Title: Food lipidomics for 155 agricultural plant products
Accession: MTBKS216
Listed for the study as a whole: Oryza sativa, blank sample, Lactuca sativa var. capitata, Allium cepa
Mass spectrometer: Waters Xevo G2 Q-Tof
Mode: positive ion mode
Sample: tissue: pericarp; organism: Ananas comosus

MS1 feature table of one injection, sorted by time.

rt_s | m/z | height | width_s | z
178 | 359.3120 | 6.8e2 | 6 | -
178 | 608.4110 | 4.8e2 | 2 | -
178 | 381.2954 | 7.3e2 | 2 | -
178 | 502.4030 | 6.4e2 | 2 | -
179 | 566.3782 | 9.1e2 | 7 | 1
179 | 188.9590 | 8.1e2 | 3 | -
179 | 589.4029 | 7.5e2 | 2 | -
179 | 392.2780 | 5.0e2 | 2 | -
180 | 617.4219 | 5.0e2 | 2 | -
180 | 583.4041 | 4.6e2 | 4 | -
180 | 167.0348 | 6.8e2 | 1 | -
180 | 624.4434 | 6.3e2 | 1 | -
180 | 455.4019 | 8.4e2 | 2 | -
180 | 293.2767 | 3.9e2 | 3 | -
181 | 763.4822 | 1.2e3 | 3 | -
181 | 758.5392 | 1.5e3 | 4 | 1
181 | 763.5004 | 1.4e3 | 2 | 1
181 | 600.3967 | 8.9e2 | 3 | -
181 | 427.3569 | 5.6e2 | 3 | -
181 | 694.4785 | 4.7e2 | 1 | -
181 | 118.0895 | 3.7e2 | 3 | -
182 | 478.4084 | 1.6e3 | 3 | -
182 | 170.1307 | 1.0e3 | 4 | -
182 | 461.3793 | 8.4e2 | 4 | -
183 | 567.4138 | 6.6e2 | 4 | -
183 | 566.3859 | 5.4e2 | 3 | -
184 | 149.9321 | 9.9e2 | 11 | -
184 | 336.3214 | 4.9e2 | 3 | -
184 | 279.0974 | 3.9e2 | 3 | -
185 | 434.3833 | 8.8e2 | 4 | -
185 | 171.1484 | 7.5e2 | 15 | -
185 | 417.3589 | 5.4e2 | 6 | -
185 | 568.4160 | 3.6e2 | 3 | -
185 | 170.1270 | 1.1e3 | 5 | -
185 | 191.0727 | 5.2e2 | 7 | -
185 | 311.2941 | 3.7e2 | 6 | -
186 | 413.3334 | 6.1e2 | 7 | -
186 | 111.0904 | 4.4e2 | 9 | -
186 | 114.0929 | 4.2e2 | 3 | -
186 | 436.3401 | 1.4e3 | 7 | -
